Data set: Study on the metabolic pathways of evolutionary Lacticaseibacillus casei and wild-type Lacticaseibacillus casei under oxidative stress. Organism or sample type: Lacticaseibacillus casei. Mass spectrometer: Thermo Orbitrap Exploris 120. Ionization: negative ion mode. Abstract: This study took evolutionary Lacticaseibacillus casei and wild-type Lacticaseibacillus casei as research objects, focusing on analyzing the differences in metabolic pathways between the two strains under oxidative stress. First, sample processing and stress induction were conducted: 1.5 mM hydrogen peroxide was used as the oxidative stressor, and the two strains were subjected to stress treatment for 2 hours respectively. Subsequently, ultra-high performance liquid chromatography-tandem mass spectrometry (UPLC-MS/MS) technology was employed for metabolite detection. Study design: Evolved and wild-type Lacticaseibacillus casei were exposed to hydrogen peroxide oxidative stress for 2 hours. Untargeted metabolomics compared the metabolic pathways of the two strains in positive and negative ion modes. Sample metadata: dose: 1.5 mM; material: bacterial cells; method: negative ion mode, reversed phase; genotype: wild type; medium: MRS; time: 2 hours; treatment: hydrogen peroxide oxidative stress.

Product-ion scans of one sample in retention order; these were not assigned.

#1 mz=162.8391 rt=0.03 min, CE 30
DOMINANT | 162.8392
TRACE | 73.0295,91.0552

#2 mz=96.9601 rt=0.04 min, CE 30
DOMINANT | 96.9603
MAJOR | 78.9590

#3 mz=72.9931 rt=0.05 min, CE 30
DOMINANT | 72.9931
MINOR | 44.9982

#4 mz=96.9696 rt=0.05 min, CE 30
DOMINANT | 78.9590,96.9695
TRACE | 69.0346

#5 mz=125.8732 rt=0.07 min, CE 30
DOMINANT | 125.8733
MINOR | 41.9984
TRACE | 82.0296,98.0235

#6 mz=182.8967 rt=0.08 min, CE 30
DOMINANT | 94.9170,138.9067
TRACE | 44.2678

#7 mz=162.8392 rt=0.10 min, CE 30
DOMINANT | 162.8391
TRACE | 59.0137,91.0552

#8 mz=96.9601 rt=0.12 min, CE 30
DOMINANT | 96.9603
MAJOR | 78.9591
TRACE | 69.0344,90.9258

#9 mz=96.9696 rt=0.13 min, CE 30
DOMINANT | 78.9590,96.9697
TRACE | 69.0347

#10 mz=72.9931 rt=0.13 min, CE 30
DOMINANT | 72.9931
MINOR | 44.9982

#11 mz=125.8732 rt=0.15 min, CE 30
DOMINANT | 125.8732
TRACE | 41.9984,46.0407,67.9414,82.0299

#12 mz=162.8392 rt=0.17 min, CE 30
DOMINANT | 162.8392
TRACE | 59.0138,91.0556,119.0505

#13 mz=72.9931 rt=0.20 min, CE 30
DOMINANT | 72.9931
MINOR | 44.9982

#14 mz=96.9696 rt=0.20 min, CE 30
DOMINANT | 78.9590,96.9696

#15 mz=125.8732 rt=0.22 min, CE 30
DOMINANT | 125.8733
TRACE | 41.9985,97.0295,116.0377

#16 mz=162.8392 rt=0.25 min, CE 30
DOMINANT | 162.8392
TRACE | 59.0138,73.0298,91.0552,119.0504

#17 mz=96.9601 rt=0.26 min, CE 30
DOMINANT | 96.9603
MAJOR | 78.9590
TRACE | 69.0347

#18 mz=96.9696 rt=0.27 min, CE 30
DOMINANT | 78.9590,96.9696

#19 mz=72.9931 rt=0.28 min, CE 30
DOMINANT | 72.9931
MINOR | 44.9982

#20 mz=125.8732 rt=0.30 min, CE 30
DOMINANT | 125.8733
MINOR | 41.9985
TRACE | 47.0507,63.9964,82.0301,98.0251

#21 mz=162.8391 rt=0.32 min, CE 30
DOMINANT | 162.8390
TRACE | 59.0138,73.0294,91.0551,127.8705

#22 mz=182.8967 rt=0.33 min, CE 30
DOMINANT | 94.9170,138.9070
MINOR | 44.7817,118.3930
TRACE | 46.1083,47.8809,55.3529,57.1175

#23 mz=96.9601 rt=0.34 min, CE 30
DOMINANT | 96.9603
MAJOR | 78.9590

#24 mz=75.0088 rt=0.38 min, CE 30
DOMINANT | 75.0087
TRACE | 72.9931

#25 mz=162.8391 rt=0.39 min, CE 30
DOMINANT | 162.8392
TRACE | 58.8892,59.0136,74.0327,89.9732,91.0551,119.0503

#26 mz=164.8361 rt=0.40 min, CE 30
DOMINANT | 164.8361
MINOR | 147.0452
TRACE | 119.0499,120.9149

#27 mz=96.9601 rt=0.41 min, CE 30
DOMINANT | 96.9603
MAJOR | 78.9590

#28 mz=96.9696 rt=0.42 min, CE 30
DOMINANT | 78.9590,96.9694
TRACE | 69.0346

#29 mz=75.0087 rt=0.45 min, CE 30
DOMINANT | 75.0087
TRACE | 72.9931

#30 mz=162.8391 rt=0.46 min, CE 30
DOMINANT | 162.8391
TRACE | 59.0135,73.0297,91.0552,119.0500

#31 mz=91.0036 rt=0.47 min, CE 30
DOMINANT | 44.9982

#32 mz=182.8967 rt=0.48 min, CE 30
DOMINANT | 94.9169,138.9068
MINOR | 138.9513
TRACE | 160.9812

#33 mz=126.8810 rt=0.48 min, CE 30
DOMINANT | 126.8811
MINOR | 41.9985,83.0505
TRACE | 55.0189,83.0142,99.0089

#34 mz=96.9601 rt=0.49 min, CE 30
DOMINANT | 96.9603
MAJOR | 78.9590

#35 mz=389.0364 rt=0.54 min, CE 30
DOMINANT | 158.9786,174.9561
MAJOR | 259.0785,275.0560
MINOR | 114.9887,130.9836,145.0981,146.9611,160.9757,231.0834,274.9574
TRACE | 159.9797,247.0619,272.9592,325.1564,326.1508

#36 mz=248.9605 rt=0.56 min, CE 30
DOMINANT | 112.9855

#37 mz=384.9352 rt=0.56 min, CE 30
DOMINANT | 112.9856
MINOR | 180.9731

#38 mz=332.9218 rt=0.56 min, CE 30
DOMINANT | 112.9856
TRACE | 180.9734

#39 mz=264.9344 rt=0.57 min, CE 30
DOMINANT | 112.9856
TRACE | 184.1093

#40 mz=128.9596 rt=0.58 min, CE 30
DOMINANT | 44.9982

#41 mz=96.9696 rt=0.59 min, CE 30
DOMINANT | 78.9589,96.9695

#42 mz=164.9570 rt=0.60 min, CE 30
DOMINANT | 96.9695
MINOR | 78.9590

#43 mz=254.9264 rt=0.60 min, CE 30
DOMINANT | 186.9389
MINOR | 78.9590,112.9856

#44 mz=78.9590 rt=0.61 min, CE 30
DOMINANT | 78.9590

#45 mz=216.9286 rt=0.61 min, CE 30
DOMINANT | 96.9696
MINOR | 78.9590,198.9179

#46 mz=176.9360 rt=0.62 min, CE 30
DOMINANT | 78.9590
MAJOR | 158.9254,176.9359

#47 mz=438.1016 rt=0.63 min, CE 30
DOMINANT | 96.9695
MINOR | 78.9590

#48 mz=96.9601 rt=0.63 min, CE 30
DOMINANT | 78.9590
MINOR | 96.9603

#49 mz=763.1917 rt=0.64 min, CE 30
DOMINANT | 96.9696
MINOR | 161.0456,179.0562,383.1194,545.1725
TRACE | 101.0245,221.0666,665.2148

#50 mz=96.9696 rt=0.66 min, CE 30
DOMINANT | 78.9590,96.9695

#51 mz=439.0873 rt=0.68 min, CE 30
DOMINANT | 96.9697
MINOR | 78.9590,96.9604

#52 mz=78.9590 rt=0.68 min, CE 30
DOMINANT | 78.9590
TRACE | 78.9189

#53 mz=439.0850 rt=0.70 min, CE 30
DOMINANT | 96.9697
MAJOR | 96.9603
MINOR | 78.9590
TRACE | 341.1494

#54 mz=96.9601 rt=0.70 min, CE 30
DOMINANT | 78.9590,96.9601

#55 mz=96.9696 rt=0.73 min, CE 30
DOMINANT | 78.9590,96.9693

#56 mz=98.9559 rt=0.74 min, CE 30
DOMINANT | 98.9560
TRACE | 55.0189,71.0138,78.9589,80.9632

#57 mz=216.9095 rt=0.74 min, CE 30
DOMINANT | 96.9601
MINOR | 96.9694
TRACE | 78.9591

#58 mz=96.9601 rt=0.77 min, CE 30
DOMINANT | 96.9601
MINOR | 78.9590

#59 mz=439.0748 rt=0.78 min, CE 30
DOMINANT | 96.9603
MAJOR | 96.9696
TRACE | 251.9036

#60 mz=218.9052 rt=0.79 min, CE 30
DOMINANT | 96.9601,98.9561
MINOR | 98.9644
TRACE | 218.9060

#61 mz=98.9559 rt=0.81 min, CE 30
DOMINANT | 98.9561
TRACE | 55.0188,71.0138,78.9591,80.9632

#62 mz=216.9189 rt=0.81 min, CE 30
DOMINANT | 96.9601

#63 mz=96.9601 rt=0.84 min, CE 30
DOMINANT | 96.9601
MINOR | 78.9590

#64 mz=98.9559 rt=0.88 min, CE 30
DOMINANT | 98.9560
TRACE | 55.0189,71.0139,78.9590,80.9632

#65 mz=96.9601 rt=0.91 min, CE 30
DOMINANT | 96.9602
MINOR | 78.9591

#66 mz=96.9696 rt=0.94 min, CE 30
DOMINANT | 78.9590,96.9694

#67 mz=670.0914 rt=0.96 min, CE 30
DOMINANT | 211.0012
MAJOR | 323.0283
MINOR | 78.9590,96.9600,191.0199,346.0551
TRACE | 96.9694,111.0199,212.0050

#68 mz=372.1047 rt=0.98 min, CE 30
DOMINANT | 128.0353

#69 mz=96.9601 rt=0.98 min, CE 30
DOMINANT | 96.9601
MINOR | 78.9590

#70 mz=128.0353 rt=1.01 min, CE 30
DOMINANT | 128.0353
TRACE | 84.0454

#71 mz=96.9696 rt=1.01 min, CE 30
DOMINANT | 78.9590,96.9694

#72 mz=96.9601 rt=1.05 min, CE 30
DOMINANT | 96.9601
MAJOR | 78.9590

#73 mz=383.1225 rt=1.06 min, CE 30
DOMINANT | 180.0666
MAJOR | 202.0486
MINOR | 383.1218
TRACE | 163.0401

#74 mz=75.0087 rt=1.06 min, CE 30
DOMINANT | 75.0087
TRACE | 47.0138,72.9930
